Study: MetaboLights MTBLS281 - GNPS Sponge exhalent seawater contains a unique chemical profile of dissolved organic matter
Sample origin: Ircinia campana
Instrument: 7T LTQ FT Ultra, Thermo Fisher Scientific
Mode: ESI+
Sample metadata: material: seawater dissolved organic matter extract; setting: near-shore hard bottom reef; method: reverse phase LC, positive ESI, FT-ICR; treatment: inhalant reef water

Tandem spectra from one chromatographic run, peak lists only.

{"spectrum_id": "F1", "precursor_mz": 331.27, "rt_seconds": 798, "mz": [225.127, 240.130, 285.129, 295.181, 313.210, 314.180], "I": [7, 7, 13, 5, 100, 6]}

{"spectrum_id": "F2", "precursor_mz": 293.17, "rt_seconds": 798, "mz": [229.009, 247.135, 248.038, 249.125, 251.182, 257.104, 265.103, 274.169, 275.120, 276.047], "I": [6, 19, 7, 7, 7, 13, 8, 16, 100, 11]}

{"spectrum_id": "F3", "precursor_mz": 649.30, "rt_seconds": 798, "mz": [587.426, 603.110, 605.232, 613.150, 618.406, 619.339, 621.487, 630.346, 631.193, 632.243], "I": [10, 9, 15, 20, 11, 15, 14, 11, 100, 16]}

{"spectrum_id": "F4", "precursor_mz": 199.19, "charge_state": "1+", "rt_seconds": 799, "mz": [122.039, 129.036, 138.998, 153.083, 157.016, 157.929, 162.982, 167.089, 171.085, 181.007], "I": [5, 5, 5, 11, 10, 12, 7, 4, 10, 100]}

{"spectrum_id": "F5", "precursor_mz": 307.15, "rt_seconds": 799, "mz": [243.200, 261.083, 263.035, 271.030, 276.235, 277.089, 279.139, 288.197, 289.016, 289.990], "I": [10, 19, 10, 16, 11, 10, 11, 20, 100, 12]}

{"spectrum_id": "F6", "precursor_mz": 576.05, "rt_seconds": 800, "mz": [522.042, 529.192, 531.283, 532.232, 539.278, 540.090, 545.199, 557.179, 558.086, 567.010], "I": [8, 8, 10, 8, 16, 22, 16, 100, 75, 7]}

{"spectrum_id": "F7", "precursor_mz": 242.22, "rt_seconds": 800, "mz": [140.038, 140.997, 154.071, 167.995, 183.095, 196.150, 200.074, 210.165, 224.028, 225.080], "I": [100, 26, 95, 7, 25, 12, 6, 61, 49, 11]}

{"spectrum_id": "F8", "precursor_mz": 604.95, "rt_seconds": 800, "mz": [524.246, 542.207, 560.319, 561.194, 568.284, 569.087, 574.247, 586.234, 587.185, 588.083], "I": [8, 7, 10, 17, 12, 29, 13, 98, 100, 8]}

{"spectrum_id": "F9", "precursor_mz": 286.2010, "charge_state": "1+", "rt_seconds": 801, "mz": [160.029, 160.976, 226.107, 227.101, 269.030], "I": [7, 6, 100, 91, 29]}

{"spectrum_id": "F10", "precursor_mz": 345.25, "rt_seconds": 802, "mz": [193.205, 277.186, 285.134, 299.175, 301.221, 302.220, 309.304, 317.219, 327.089, 328.175], "I": [11, 18, 8, 24, 15, 7, 8, 7, 100, 16]}

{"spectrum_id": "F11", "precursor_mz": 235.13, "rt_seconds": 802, "mz": [175.083, 177.067, 178.975, 189.100, 192.158, 193.013, 199.184, 205.087, 207.077, 217.012], "I": [12, 8, 27, 21, 6, 15, 11, 9, 17, 100]}

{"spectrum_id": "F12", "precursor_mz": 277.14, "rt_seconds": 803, "mz": [204.132, 205.019, 217.059, 231.020, 233.030, 234.181, 235.085, 241.079, 248.998, 259.021], "I": [34, 17, 10, 19, 47, 26, 14, 7, 11, 100]}

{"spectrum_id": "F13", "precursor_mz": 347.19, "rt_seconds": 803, "mz": [283.165, 287.147, 301.063, 302.038, 303.076, 305.077, 311.260, 317.119, 329.065, 330.228], "I": [6, 5, 14, 6, 6, 6, 10, 11, 100, 7]}

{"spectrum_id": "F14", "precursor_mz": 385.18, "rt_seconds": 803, "mz": [313.367, 322.128, 325.125, 337.027, 341.254, 349.024, 355.124, 357.047, 367.109, 368.043], "I": [5, 7, 5, 6, 18, 12, 14, 5, 100, 11]}

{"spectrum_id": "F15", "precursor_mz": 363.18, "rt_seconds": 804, "mz": [298.940, 317.156, 318.167, 319.196, 327.130, 333.181, 344.293, 345.098, 346.070, 363.183], "I": [6, 16, 7, 8, 22, 5, 32, 100, 11, 6]}

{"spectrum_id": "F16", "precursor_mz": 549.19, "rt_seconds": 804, "mz": [481.179, 499.099, 505.149, 512.216, 513.059, 514.024, 519.065, 530.129, 531.111, 532.117], "I": [7, 34, 9, 8, 9, 4, 8, 27, 100, 10]}

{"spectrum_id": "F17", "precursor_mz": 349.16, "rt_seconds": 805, "mz": [267.206, 285.170, 288.933, 302.108, 303.084, 305.067, 313.206, 330.387, 331.098, 332.104], "I": [7, 5, 9, 6, 15, 5, 16, 15, 100, 10]}

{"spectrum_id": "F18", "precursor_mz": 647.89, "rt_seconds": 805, "mz": [549.408, 586.343, 601.260, 603.192, 611.320, 612.170, 618.338, 625.285, 629.184, 630.149], "I": [10, 10, 11, 24, 17, 8, 8, 9, 82, 100]}

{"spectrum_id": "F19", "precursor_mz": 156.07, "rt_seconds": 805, "mz": [86.038, 95.945, 97.072, 99.977, 109.938, 113.951, 128.051, 137.932], "I": [4, 8, 5, 10, 46, 82, 19, 100]}

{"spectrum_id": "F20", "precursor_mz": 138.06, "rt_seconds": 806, "mz": [68.907, 82.003, 95.891, 96.975, 110.042, 119.967, 120.901], "I": [8, 16, 100, 34, 29, 32, 10]}

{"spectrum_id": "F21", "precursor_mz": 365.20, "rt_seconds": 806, "mz": [215.147, 232.998, 234.092, 305.176, 306.355, 319.004, 329.033, 346.216, 347.086, 348.056], "I": [7, 11, 7, 5, 5, 10, 15, 10, 100, 8]}

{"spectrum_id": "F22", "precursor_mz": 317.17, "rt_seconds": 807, "mz": [257.239, 271.160, 273.060, 281.103, 289.058, 299.074, 299.862], "I": [7, 10, 6, 8, 20, 100, 5]}

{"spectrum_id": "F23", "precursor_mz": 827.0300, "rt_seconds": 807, "mz": [764.276, 782.475, 783.352, 790.272, 795.581, 796.268, 797.177, 808.303, 809.229, 818.624], "I": [16, 17, 12, 11, 15, 14, 14, 100, 80, 21]}

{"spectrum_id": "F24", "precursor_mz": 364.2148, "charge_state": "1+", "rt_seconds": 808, "mz": [111.096, 233.027, 304.079, 318.151, 319.133, 328.195, 334.163, 345.193, 346.141, 347.081], "I": [13, 73, 8, 12, 11, 15, 7, 15, 100, 34]}

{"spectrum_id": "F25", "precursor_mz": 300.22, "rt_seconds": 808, "mz": [174.013, 226.145, 240.174, 241.141, 254.085, 256.197, 264.185, 272.050, 282.020, 283.025], "I": [11, 7, 90, 83, 30, 8, 7, 7, 100, 48]}

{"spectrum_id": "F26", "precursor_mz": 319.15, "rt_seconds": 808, "mz": [255.151, 259.146, 263.040, 273.065, 275.055, 283.257, 287.265, 289.146, 291.056, 301.124], "I": [6, 7, 6, 14, 5, 20, 5, 5, 11, 100]}

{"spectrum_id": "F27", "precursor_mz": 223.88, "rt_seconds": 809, "mz": [163.039, 165.003, 177.066, 178.067, 179.219, 181.145, 183.051, 195.106, 205.035, 205.978], "I": [27, 17, 20, 10, 8, 13, 9, 11, 100, 60]}

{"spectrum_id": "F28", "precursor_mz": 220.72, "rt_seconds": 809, "mz": [161.076, 162.951, 175.001, 177.019, 178.007, 178.996, 192.152, 193.106, 202.070, 203.016], "I": [8, 9, 24, 8, 18, 28, 14, 19, 85, 100]}

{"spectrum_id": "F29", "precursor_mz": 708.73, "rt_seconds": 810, "mz": [628.201, 646.121, 647.195, 655.271, 660.562, 663.342, 664.344, 672.229, 690.150, 691.086], "I": [10, 7, 8, 14, 9, 10, 18, 9, 100, 59]}

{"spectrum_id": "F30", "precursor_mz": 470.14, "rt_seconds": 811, "mz": [282.165, 324.227, 342.281, 410.129, 424.148, 425.155, 434.183, 451.162, 452.198, 453.169], "I": [17, 9, 100, 9, 7, 6, 10, 36, 60, 10]}

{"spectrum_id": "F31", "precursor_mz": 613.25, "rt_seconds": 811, "mz": [551.224, 567.059, 569.448, 577.213, 581.849, 583.023, 594.292, 595.112, 596.111, 604.721], "I": [10, 6, 6, 19, 6, 16, 14, 100, 16, 10]}

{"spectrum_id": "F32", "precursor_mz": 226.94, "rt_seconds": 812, "mz": [167.008, 168.186, 181.057, 181.935, 185.046, 197.130, 199.119, 208.040, 209.051, 210.075], "I": [14, 8, 16, 8, 9, 9, 18, 35, 100, 8]}

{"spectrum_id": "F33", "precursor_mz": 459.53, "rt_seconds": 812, "mz": [398.192, 413.172, 414.384, 415.072, 416.075, 423.098, 427.139, 430.879, 441.099, 442.173], "I": [8, 11, 16, 8, 8, 12, 8, 7, 100, 55]}

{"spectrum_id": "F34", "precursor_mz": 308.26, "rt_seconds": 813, "mz": [97.963, 115.921, 184.120, 222.131, 240.141, 263.088, 266.071, 290.138, 291.099, 308.256], "I": [25, 75, 100, 18, 13, 22, 15, 70, 20, 91]}

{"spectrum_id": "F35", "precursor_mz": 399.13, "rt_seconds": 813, "mz": [231.167, 245.083, 246.153, 343.066, 353.088, 355.023, 363.060, 380.213, 381.104], "I": [5, 100, 7, 11, 10, 10, 8, 7, 46]}

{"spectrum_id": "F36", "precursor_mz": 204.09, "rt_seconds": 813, "mz": [125.984, 138.012, 144.057, 161.877, 167.989, 175.998, 186.026, 187.031], "I": [43, 9, 5, 6, 25, 10, 100, 4]}

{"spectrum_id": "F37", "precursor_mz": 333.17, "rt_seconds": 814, "mz": [269.200, 273.199, 287.052, 289.212, 297.099, 303.012, 304.965, 314.342, 315.108, 316.014], "I": [5, 8, 17, 6, 15, 8, 6, 24, 100, 7]}

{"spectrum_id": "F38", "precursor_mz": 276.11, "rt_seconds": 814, "mz": [204.142, 216.222, 218.113, 230.060, 233.075, 233.867, 246.035, 248.094, 258.155, 259.127], "I": [11, 5, 6, 12, 11, 5, 5, 6, 100, 7]}

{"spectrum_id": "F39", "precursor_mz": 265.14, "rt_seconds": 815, "mz": [154.911, 181.014, 195.165, 203.064, 205.061, 209.047, 219.146, 221.145, 228.984, 247.070], "I": [6, 18, 6, 5, 15, 6, 20, 9, 9, 100]}

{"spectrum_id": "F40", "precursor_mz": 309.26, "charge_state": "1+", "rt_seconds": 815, "mz": [97.894, 115.942, 184.055, 185.067, 222.243, 247.057, 263.065, 273.100, 291.075, 292.021], "I": [27, 57, 79, 20, 15, 13, 23, 14, 100, 15]}

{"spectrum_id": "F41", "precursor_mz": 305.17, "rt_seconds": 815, "mz": [221.054, 241.155, 245.126, 259.066, 261.095, 263.101, 269.115, 277.180, 287.132, 288.094], "I": [4, 6, 9, 15, 9, 6, 18, 8, 100, 10]}

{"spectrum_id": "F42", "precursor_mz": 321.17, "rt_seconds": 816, "mz": [247.166, 257.191, 275.094, 277.220, 279.194, 285.163, 291.065, 293.163, 303.035, 304.159], "I": [5, 5, 13, 5, 5, 16, 4, 7, 100, 7]}

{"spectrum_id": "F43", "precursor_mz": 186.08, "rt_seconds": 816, "mz": [126.001, 127.053, 129.961, 137.930, 141.982, 143.999, 154.023, 158.126, 167.946], "I": [19, 8, 6, 7, 6, 33, 5, 9, 100]}

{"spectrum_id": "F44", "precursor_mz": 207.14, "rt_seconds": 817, "mz": [82.937, 108.939, 122.965, 147.184, 149.082, 150.910, 161.080, 164.934, 179.053, 189.075], "I": [6, 5, 32, 6, 5, 10, 13, 15, 9, 100]}

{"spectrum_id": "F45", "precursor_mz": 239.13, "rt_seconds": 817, "mz": [125.019, 137.081, 153.026, 179.142, 193.100, 196.975, 203.145, 211.174, 221.061, 221.934], "I": [4, 8, 8, 12, 14, 16, 6, 8, 100, 5]}

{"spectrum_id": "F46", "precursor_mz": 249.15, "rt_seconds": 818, "mz": [145.025, 175.086, 185.124, 189.028, 191.060, 203.057, 213.056, 221.123, 231.110], "I": [6, 6, 6, 9, 6, 27, 7, 4, 100]}

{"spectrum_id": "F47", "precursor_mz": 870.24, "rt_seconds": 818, "mz": [715.494, 731.388, 825.318, 826.115, 832.697, 833.991, 840.155, 851.472, 852.118, 870.252], "I": [9, 9, 9, 23, 9, 18, 11, 46, 40, 100]}

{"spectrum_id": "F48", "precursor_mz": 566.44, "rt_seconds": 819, "mz": [211.032, 228.175, 339.326, 502.275, 521.143, 522.167, 530.942, 548.142, 549.187, 556.901], "I": [5, 100, 20, 5, 7, 7, 9, 59, 42, 10]}

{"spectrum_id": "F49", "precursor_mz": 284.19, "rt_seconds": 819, "mz": [224.153, 238.030, 239.053, 240.136, 242.006, 248.187, 253.861, 256.107, 266.066, 267.007], "I": [5, 8, 100, 6, 5, 5, 4, 6, 58, 26]}

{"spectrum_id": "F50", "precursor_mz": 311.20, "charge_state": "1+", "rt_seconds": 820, "mz": [161.078, 250.099, 251.128, 265.090, 267.187, 275.035, 282.929, 293.073], "I": [4, 10, 100, 8, 4, 7, 5, 58]}

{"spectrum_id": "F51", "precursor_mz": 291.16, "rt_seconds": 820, "mz": [231.094, 235.046, 245.184, 246.122, 247.101, 248.898, 255.141, 263.235, 273.020, 274.030], "I": [10, 7, 14, 5, 6, 6, 14, 8, 100, 6]}

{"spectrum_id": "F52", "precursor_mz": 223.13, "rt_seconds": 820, "mz": [159.150, 163.017, 165.111, 176.998, 179.134, 181.033, 186.887, 195.100, 205.063], "I": [5, 14, 6, 20, 5, 12, 5, 12, 100]}

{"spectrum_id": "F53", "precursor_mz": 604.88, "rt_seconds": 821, "mz": [542.326, 558.181, 558.940, 559.876, 561.197, 568.169, 569.312, 574.316, 586.195, 587.170], "I": [17, 16, 12, 12, 26, 16, 28, 12, 100, 96]}

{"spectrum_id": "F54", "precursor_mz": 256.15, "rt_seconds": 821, "mz": [199.037, 200.788, 210.236, 212.121, 214.074, 228.101, 237.051, 238.055, 239.048], "I": [6, 4, 7, 7, 11, 13, 7, 84, 100]}

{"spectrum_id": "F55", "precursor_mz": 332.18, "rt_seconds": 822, "mz": [268.185, 272.166, 286.168, 286.996, 288.181, 296.142, 304.229, 313.368, 314.152, 315.109], "I": [6, 13, 16, 8, 12, 21, 12, 12, 100, 17]}

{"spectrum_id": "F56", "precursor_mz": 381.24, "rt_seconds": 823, "mz": [190.115, 250.181, 321.250, 335.169, 337.099, 345.130, 350.932, 353.065, 363.066, 363.980], "I": [11, 65, 100, 15, 10, 10, 8, 8, 65, 9]}

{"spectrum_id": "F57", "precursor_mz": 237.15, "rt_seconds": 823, "mz": [159.038, 163.113, 177.080, 181.075, 191.131, 194.072, 195.048, 200.980, 209.144, 219.045], "I": [54, 8, 26, 15, 18, 6, 8, 8, 10, 100]}

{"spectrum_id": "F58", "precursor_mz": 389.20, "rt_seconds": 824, "mz": [271.264, 327.145, 343.019, 345.153, 346.082, 353.013, 359.075, 361.197, 371.093, 372.212], "I": [7, 7, 11, 11, 5, 16, 4, 8, 100, 6]}

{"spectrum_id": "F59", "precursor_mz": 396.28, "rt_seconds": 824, "mz": [260.233, 288.311, 306.285, 324.267, 332.196, 350.280, 351.067, 366.279, 378.162, 379.079], "I": [20, 14, 71, 100, 7, 46, 17, 12, 75, 27]}

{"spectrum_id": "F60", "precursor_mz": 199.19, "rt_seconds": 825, "mz": [83.974, 97.102, 139.816, 148.981, 157.070, 157.969, 163.002, 171.194, 181.054, 181.850], "I": [8, 6, 5, 6, 12, 23, 8, 10, 100, 8]}

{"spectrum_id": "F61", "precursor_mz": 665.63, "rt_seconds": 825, "mz": [621.288, 622.384, 629.123, 630.005, 633.261, 635.469, 636.143, 647.123, 648.039, 656.114], "I": [27, 10, 19, 21, 13, 10, 10, 100, 63, 14]}

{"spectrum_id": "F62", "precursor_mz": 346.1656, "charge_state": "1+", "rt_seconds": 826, "mz": [205.050, 286.253, 300.182, 301.095, 302.184, 310.287, 311.222, 316.040, 328.054, 329.049], "I": [10, 8, 14, 23, 16, 8, 16, 8, 100, 31]}

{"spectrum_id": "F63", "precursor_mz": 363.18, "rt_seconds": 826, "mz": [299.157, 303.206, 317.102, 319.215, 327.057, 333.142, 335.092, 344.238, 345.083, 346.012], "I": [7, 7, 16, 5, 18, 5, 5, 13, 100, 9]}

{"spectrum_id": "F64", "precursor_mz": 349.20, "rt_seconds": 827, "mz": [289.192, 301.102, 303.080, 313.073, 319.056, 320.971, 331.102, 332.042], "I": [5, 6, 16, 13, 6, 5, 100, 10]}

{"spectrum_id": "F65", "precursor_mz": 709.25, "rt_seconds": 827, "mz": [609.306, 665.284, 667.489, 678.616, 679.227, 690.274, 691.168, 692.238], "I": [5, 4, 9, 12, 5, 11, 100, 5]}

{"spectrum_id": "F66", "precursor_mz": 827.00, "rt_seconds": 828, "mz": [746.934, 765.338, 782.385, 783.275, 790.951, 795.140, 796.259, 808.256, 809.083, 809.604], "I": [23, 12, 45, 19, 11, 19, 18, 100, 52, 21]}

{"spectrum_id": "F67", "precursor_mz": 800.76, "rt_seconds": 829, "mz": [721.181, 745.978, 756.148, 764.201, 765.075, 770.559, 773.695, 782.197, 782.878, 791.253], "I": [8, 13, 9, 14, 8, 9, 9, 100, 17, 19]}

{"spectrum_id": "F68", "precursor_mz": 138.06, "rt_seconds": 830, "mz": [56.080, 95.904, 96.973, 110.034, 116.847, 120.029, 120.980], "I": [6, 100, 26, 62, 5, 62, 5]}

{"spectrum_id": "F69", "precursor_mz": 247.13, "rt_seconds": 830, "mz": [177.123, 189.047, 190.981, 200.949, 205.068, 219.082, 229.065], "I": [7, 100, 5, 5, 5, 6, 31]}

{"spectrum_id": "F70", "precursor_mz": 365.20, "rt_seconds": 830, "mz": [301.145, 305.154, 319.077, 320.092, 321.179, 329.094, 337.233, 346.240, 347.075, 348.189], "I": [5, 9, 15, 9, 10, 16, 11, 15, 100, 11]}

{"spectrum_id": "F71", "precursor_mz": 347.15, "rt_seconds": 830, "mz": [283.077, 285.059, 287.059, 291.086, 301.120, 303.140, 311.013, 317.111, 328.205, 329.102], "I": [5, 6, 8, 5, 12, 8, 12, 5, 34, 100]}

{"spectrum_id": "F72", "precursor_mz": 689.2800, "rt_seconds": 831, "mz": [609.140, 627.077, 635.046, 644.413, 645.208, 653.408, 658.932, 670.402, 671.257, 672.135], "I": [21, 16, 17, 10, 16, 26, 10, 60, 100, 10]}

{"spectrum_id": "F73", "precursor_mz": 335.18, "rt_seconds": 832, "mz": [271.152, 275.129, 289.031, 290.226, 291.064, 299.178, 305.115, 307.105, 317.075, 318.105], "I": [6, 4, 13, 5, 5, 23, 6, 4, 100, 8]}

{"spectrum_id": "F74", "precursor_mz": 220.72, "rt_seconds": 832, "mz": [164.933, 175.006, 176.043, 177.016, 178.914, 192.029, 193.011, 201.978, 203.007, 204.018], "I": [9, 19, 11, 14, 10, 10, 16, 50, 100, 12]}

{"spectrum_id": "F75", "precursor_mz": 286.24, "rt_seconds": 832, "mz": [156.006, 157.996, 183.138, 226.110, 240.219, 241.050, 258.009, 268.023, 269.013, 271.188], "I": [42, 21, 22, 20, 41, 20, 27, 100, 91, 92]}

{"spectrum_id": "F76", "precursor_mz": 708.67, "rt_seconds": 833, "mz": [611.269, 628.256, 647.426, 663.762, 665.101, 672.442, 673.283, 678.465, 690.192, 691.084], "I": [20, 10, 9, 12, 9, 11, 19, 19, 100, 98]}

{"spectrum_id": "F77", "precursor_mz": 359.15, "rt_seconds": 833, "mz": [295.257, 299.323, 313.145, 314.065, 323.128, 327.143, 329.114, 340.190, 341.063, 342.054], "I": [7, 10, 15, 7, 11, 6, 11, 16, 100, 8]}

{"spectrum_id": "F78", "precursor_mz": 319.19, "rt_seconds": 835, "mz": [255.089, 259.130, 273.232, 275.166, 283.156, 289.117, 291.060, 301.064], "I": [8, 7, 15, 7, 13, 4, 7, 100]}

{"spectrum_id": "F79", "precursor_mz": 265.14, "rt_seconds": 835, "mz": [163.082, 187.053, 205.048, 209.024, 218.995, 221.053, 223.017, 229.250, 237.059, 247.066], "I": [6, 6, 10, 9, 19, 6, 6, 9, 12, 100]}

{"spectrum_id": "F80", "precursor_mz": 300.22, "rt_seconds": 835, "mz": [226.128, 240.169, 282.074, 283.049], "I": [40, 100, 30, 12]}

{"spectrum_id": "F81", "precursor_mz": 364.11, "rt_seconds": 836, "mz": [201.125, 245.099, 317.179, 318.160, 319.113, 327.070, 328.145, 345.124, 346.092, 347.043], "I": [18, 34, 9, 14, 19, 13, 11, 41, 100, 50]}

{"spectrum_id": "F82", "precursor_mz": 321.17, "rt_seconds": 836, "mz": [257.013, 260.946, 263.245, 275.099, 277.024, 285.202, 291.074, 303.083, 304.162, 321.165], "I": [7, 6, 5, 17, 5, 16, 5, 100, 5, 10]}

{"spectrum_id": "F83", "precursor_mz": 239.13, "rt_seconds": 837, "mz": [137.040, 179.198, 193.097, 196.940, 210.956, 221.075], "I": [5, 7, 7, 13, 8, 100]}

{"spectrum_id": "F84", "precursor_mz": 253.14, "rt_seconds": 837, "mz": [124.959, 193.010, 197.073, 207.016, 211.095, 217.107, 223.177, 225.147, 235.055, 235.967], "I": [12, 5, 5, 20, 6, 9, 7, 7, 100, 8]}

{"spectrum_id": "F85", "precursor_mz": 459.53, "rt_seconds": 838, "mz": [397.031, 399.338, 413.141, 414.214, 415.310, 416.332, 423.275, 424.357, 441.155, 442.248], "I": [11, 7, 15, 9, 11, 11, 14, 11, 100, 49]}

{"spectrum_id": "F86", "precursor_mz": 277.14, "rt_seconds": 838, "mz": [203.115, 217.073, 221.101, 231.034, 235.108, 241.071, 249.041, 259.025], "I": [5, 7, 4, 15, 15, 17, 6, 100]}

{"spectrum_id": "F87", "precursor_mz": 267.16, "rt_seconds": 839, "mz": [203.054, 207.065, 211.086, 221.136, 231.034, 235.065, 239.124, 249.062], "I": [5, 5, 5, 16, 13, 6, 10, 100]}

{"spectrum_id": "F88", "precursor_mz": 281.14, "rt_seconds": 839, "mz": [221.139, 235.126, 236.102, 237.054, 239.223, 245.164, 251.113, 253.178, 263.072, 263.966], "I": [4, 16, 5, 7, 7, 12, 9, 12, 100, 6]}

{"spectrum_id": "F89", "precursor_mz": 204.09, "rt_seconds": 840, "mz": [125.979, 138.074, 144.153, 158.119, 162.088, 167.954, 176.120, 186.031, 189.073], "I": [44, 11, 4, 4, 8, 28, 15, 100, 4]}

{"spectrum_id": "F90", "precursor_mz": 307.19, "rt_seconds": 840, "mz": [247.111, 261.013, 262.011, 263.159, 270.995, 277.123, 279.058, 288.189, 289.094, 290.033], "I": [9, 16, 6, 10, 18, 6, 5, 7, 100, 10]}

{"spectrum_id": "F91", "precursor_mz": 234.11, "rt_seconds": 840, "mz": [174.199, 178.065, 188.147, 192.071, 206.154, 216.017, 217.157], "I": [6, 100, 10, 16, 17, 58, 6]}

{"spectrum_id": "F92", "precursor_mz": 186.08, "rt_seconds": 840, "mz": [125.868, 126.986, 138.046, 140.023, 141.899, 143.937, 158.193, 167.993], "I": [28, 5, 8, 11, 5, 25, 7, 100]}

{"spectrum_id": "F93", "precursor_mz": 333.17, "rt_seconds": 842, "mz": [269.141, 271.142, 273.058, 287.073, 289.086, 297.046, 315.116, 316.078, 333.168], "I": [9, 5, 6, 16, 5, 12, 100, 4, 9]}

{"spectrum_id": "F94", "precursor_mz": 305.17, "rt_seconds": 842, "mz": [241.009, 245.012, 247.125, 248.951, 259.138, 261.085, 263.226, 269.146, 287.074, 288.039], "I": [6, 11, 6, 5, 17, 5, 6, 14, 100, 6]}

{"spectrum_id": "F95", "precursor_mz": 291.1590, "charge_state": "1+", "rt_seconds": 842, "mz": [231.056, 245.178, 247.175, 249.072, 255.039, 259.063, 261.183, 263.173, 273.107, 274.049], "I": [8, 12, 10, 6, 8, 6, 6, 9, 100, 6]}

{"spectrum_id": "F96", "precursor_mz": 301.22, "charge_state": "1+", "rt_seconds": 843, "mz": [155.907, 174.103, 226.169, 227.106, 240.223, 241.163, 255.094, 265.173, 283.038], "I": [4, 6, 43, 23, 100, 50, 8, 7, 61]}

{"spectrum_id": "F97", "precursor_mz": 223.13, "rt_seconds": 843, "mz": [134.988, 139.043, 149.019, 163.128, 165.029, 176.994, 181.051, 195.106, 204.974, 206.015], "I": [4, 9, 6, 35, 10, 29, 12, 11, 100, 4]}

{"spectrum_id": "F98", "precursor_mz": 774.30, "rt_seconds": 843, "mz": [712.385, 719.574, 736.461, 738.220, 742.152, 742.949, 744.205, 749.775, 755.305, 756.170], "I": [12, 10, 11, 13, 20, 11, 20, 12, 12, 100]}

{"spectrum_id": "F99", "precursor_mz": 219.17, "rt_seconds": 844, "mz": [159.104, 161.029, 173.074, 175.077, 176.978, 190.981, 201.060, 203.114], "I": [5, 5, 7, 7, 5, 6, 28, 100]}

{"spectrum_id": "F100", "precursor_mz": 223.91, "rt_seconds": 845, "mz": [163.058, 164.980, 177.128, 178.111, 181.018, 182.971, 195.079, 196.060, 205.010, 205.958], "I": [42, 28, 25, 10, 13, 10, 11, 10, 93, 100]}

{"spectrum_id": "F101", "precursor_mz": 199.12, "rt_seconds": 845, "mz": [82.932, 92.942, 107.069, 120.941, 123.033, 147.048, 149.079, 171.132, 181.012, 199.122], "I": [8, 8, 9, 13, 10, 18, 100, 6, 28, 30]}

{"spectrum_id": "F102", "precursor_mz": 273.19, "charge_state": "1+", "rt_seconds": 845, "mz": [147.109, 162.112, 212.115, 213.153, 227.227, 229.001, 245.069, 255.061], "I": [5, 4, 24, 100, 7, 5, 6, 48]}

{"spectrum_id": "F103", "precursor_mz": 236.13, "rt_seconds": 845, "mz": [162.161, 176.024, 180.021, 190.126, 191.057, 192.133, 194.154, 208.090, 218.064, 218.966], "I": [8, 9, 8, 19, 7, 42, 11, 14, 100, 21]}

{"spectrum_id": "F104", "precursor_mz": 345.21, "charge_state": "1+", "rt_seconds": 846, "mz": [147.958, 284.180, 285.236, 298.239, 299.190, 301.182, 309.202, 326.193, 327.076, 328.144], "I": [13, 80, 100, 10, 36, 5, 8, 5, 72, 7]}

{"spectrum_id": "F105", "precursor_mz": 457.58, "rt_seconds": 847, "mz": [393.040, 395.310, 411.262, 412.168, 413.196, 421.033, 422.158, 428.057, 439.199, 440.157], "I": [8, 6, 12, 13, 8, 18, 8, 7, 100, 57]}

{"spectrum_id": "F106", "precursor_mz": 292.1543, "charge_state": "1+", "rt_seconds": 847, "mz": [218.954, 232.138, 246.147, 247.040, 247.982, 256.036, 264.164, 273.169, 274.103, 275.048], "I": [10, 8, 16, 10, 11, 8, 15, 8, 100, 20]}

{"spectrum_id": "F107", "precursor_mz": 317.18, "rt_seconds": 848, "mz": [253.073, 255.244, 257.120, 271.117, 273.071, 275.124, 281.181, 289.114, 299.118, 299.952], "I": [5, 7, 10, 17, 5, 7, 11, 11, 100, 4]}

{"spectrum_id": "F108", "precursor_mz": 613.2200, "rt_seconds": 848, "mz": [532.554, 567.192, 569.325, 577.192, 582.234, 583.202, 594.178, 595.069, 596.030, 603.802], "I": [8, 7, 10, 15, 6, 6, 23, 100, 12, 16]}

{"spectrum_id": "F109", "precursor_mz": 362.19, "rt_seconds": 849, "mz": [302.211, 316.319, 317.019, 318.025, 326.171, 327.065, 332.129, 343.353, 344.174, 345.064], "I": [7, 11, 12, 6, 16, 5, 10, 11, 100, 20]}

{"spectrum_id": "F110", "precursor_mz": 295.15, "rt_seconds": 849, "mz": [235.143, 249.037, 251.082, 259.085, 265.194, 267.316, 276.270, 277.078, 278.036, 295.150], "I": [9, 14, 6, 11, 6, 7, 6, 100, 8, 8]}

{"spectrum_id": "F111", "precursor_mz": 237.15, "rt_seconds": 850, "mz": [159.018, 173.084, 176.993, 191.077, 193.131, 195.042, 201.147, 205.042, 209.073, 219.088], "I": [5, 9, 10, 29, 11, 14, 6, 5, 17, 100]}

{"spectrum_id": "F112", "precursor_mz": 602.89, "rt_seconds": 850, "mz": [539.053, 557.128, 559.333, 566.084, 567.176, 570.118, 571.541, 584.102, 585.137, 586.028], "I": [7, 14, 7, 23, 9, 8, 7, 88, 100, 10]}

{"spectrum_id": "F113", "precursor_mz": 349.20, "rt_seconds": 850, "mz": [175.017, 285.229, 287.017, 289.264, 303.072, 313.097, 319.112, 321.116, 331.095, 332.053], "I": [5, 5, 6, 8, 16, 21, 8, 9, 100, 9]}

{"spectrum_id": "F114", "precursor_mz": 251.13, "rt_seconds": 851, "mz": [186.904, 191.132, 195.031, 205.146, 209.050, 215.048, 223.176, 232.092, 233.031, 234.074], "I": [5, 9, 5, 23, 6, 9, 8, 7, 100, 7]}

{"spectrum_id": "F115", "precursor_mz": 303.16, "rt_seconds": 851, "mz": [229.146, 242.200, 243.141, 247.046, 257.099, 258.125, 267.238, 275.117, 285.088, 286.086], "I": [7, 47, 17, 8, 16, 7, 11, 10, 100, 8]}

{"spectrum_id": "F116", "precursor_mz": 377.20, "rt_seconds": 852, "mz": [313.084, 317.171, 331.063, 332.226, 333.213, 341.194, 347.034, 358.220, 359.053, 360.070], "I": [5, 4, 17, 7, 4, 13, 5, 16, 100, 8]}

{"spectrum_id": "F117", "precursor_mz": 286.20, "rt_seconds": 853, "mz": [159.994, 161.041, 200.092, 226.074, 240.141, 241.047, 258.041, 268.059, 269.105, 271.202], "I": [8, 7, 5, 100, 14, 5, 5, 19, 10, 21]}

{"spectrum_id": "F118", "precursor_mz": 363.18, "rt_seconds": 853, "mz": [299.044, 301.181, 303.270, 317.124, 318.137, 327.069, 333.167, 344.127, 345.142, 346.080], "I": [7, 8, 4, 19, 6, 13, 7, 18, 100, 8]}
